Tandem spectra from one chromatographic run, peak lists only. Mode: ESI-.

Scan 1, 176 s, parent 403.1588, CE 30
# m/z,I
77.0640,46
82.1917,53
82.6690,48
99.5147,60
110.5865,48
118.2518,49
220.7050,100
247.0251,53
267.7957,53

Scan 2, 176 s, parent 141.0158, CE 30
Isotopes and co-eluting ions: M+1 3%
# m/z,I
93.0303,90
106.8601,100

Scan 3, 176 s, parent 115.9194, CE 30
# m/z,I
89.0132,55
99.9247,16
102.0452,10
115.9196,100

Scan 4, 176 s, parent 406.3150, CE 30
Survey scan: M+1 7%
# m/z,I
127.5895,21
152.4063,20
169.6400,20
217.5713,100
314.9958,23

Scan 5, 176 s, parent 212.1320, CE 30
# m/z,I
92.0493,27
134.0271,6
136.0427,20
141.0004,27
146.0965,44
148.1122,100
156.0116,20

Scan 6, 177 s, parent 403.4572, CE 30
# m/z,I
97.3856,55
129.3942,58
168.6598,49
177.1797,59
217.5656,100
217.5865,94
222.8235,60

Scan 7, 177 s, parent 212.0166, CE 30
# m/z,I
92.0493,26
134.0269,6
136.0427,24
141.0003,27
146.0965,44
148.1121,100
156.0115,20
212.0138,7

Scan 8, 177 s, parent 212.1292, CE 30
# m/z,I
92.0493,31
134.0269,6
136.0427,20
141.0003,28
146.0965,46
148.1122,100
156.0113,22

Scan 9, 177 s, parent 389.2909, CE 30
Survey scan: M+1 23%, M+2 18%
# m/z,I
78.6896,50
105.3600,51
193.9546,50
212.5596,59
220.6501,100
288.2613,52

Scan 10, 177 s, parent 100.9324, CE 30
# m/z,I
99.9246,55
100.9324,100

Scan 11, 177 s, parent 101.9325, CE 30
# m/z,I
75.2584,4
92.4428,5
101.9325,100

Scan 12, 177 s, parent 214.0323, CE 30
# m/z,I
92.0493,30
136.0221,6
138.0382,22
142.9958,29
146.0965,50
148.1124,100
150.1184,11
158.0066,18

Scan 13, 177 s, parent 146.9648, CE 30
# m/z,I
92.1917,86
112.7993,79
115.1681,100
133.6281,88

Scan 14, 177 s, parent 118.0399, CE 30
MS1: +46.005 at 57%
# m/z,I
91.0289,42
100.9248,50
118.0400,100

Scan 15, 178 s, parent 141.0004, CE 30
# m/z,I
105.1235,100

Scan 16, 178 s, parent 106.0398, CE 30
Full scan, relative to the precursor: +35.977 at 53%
# m/z,I
70.1967,3
71.6711,2
79.0285,2
82.8414,3
106.0399,100

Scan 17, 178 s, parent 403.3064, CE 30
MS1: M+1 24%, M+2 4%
# m/z,I
185.0839,22
214.1461,100
214.1705,46
400.9512,19

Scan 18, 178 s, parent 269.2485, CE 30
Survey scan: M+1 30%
# m/z,I
186.9567,1
187.0097,1
269.2486,100

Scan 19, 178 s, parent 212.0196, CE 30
# m/z,I
92.0493,30
136.0424,22
141.0005,30
146.0965,49
148.1122,100
156.0114,20

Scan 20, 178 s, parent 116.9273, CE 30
# m/z,I
90.0082,2
99.9246,22
116.9272,100

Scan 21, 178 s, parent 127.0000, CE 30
# m/z,I
93.1016,99
123.6383,100

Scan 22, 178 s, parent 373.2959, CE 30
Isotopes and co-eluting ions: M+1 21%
# m/z,I
78.9252,12
126.9998,14
141.0162,16
192.9592,13
245.0710,11
331.2652,100

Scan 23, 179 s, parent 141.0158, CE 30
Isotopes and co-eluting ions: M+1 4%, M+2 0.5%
# m/z,I
70.7650,64
92.5573,74
99.0051,65
141.0196,100

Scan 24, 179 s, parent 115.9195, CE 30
# m/z,I
88.9473,11
89.0132,79
99.9246,10
115.9194,100

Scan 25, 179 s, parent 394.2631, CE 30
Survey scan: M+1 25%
# m/z,I
86.2318,54
160.4628,51
218.4406,100
236.7127,55
299.2574,60

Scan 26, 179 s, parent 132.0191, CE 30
# m/z,I
77.0133,100
91.0292,44
132.0196,40

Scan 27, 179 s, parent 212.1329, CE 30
# m/z,I
92.0493,29
134.0270,5
136.0426,24
141.0005,32
146.0965,43
148.1122,100
156.0113,21

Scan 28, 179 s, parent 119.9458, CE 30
# m/z,I
103.7309,100

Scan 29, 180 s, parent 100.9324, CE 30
# m/z,I
99.9246,78
100.9323,100

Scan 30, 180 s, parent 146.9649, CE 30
# m/z,I
77.1746,81
90.4584,85
125.4746,100
143.2345,83

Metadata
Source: Homo sapiens
Acquired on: Thermo Q Exactive HF hybrid Orbitrap
Run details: method: reversed phase C18, negative mode; treatment: fatty acid supplementation; material: iPSC-derived cardiomyocytes; mass range: lowmz; genotype: wild type; time: 12 days
Title: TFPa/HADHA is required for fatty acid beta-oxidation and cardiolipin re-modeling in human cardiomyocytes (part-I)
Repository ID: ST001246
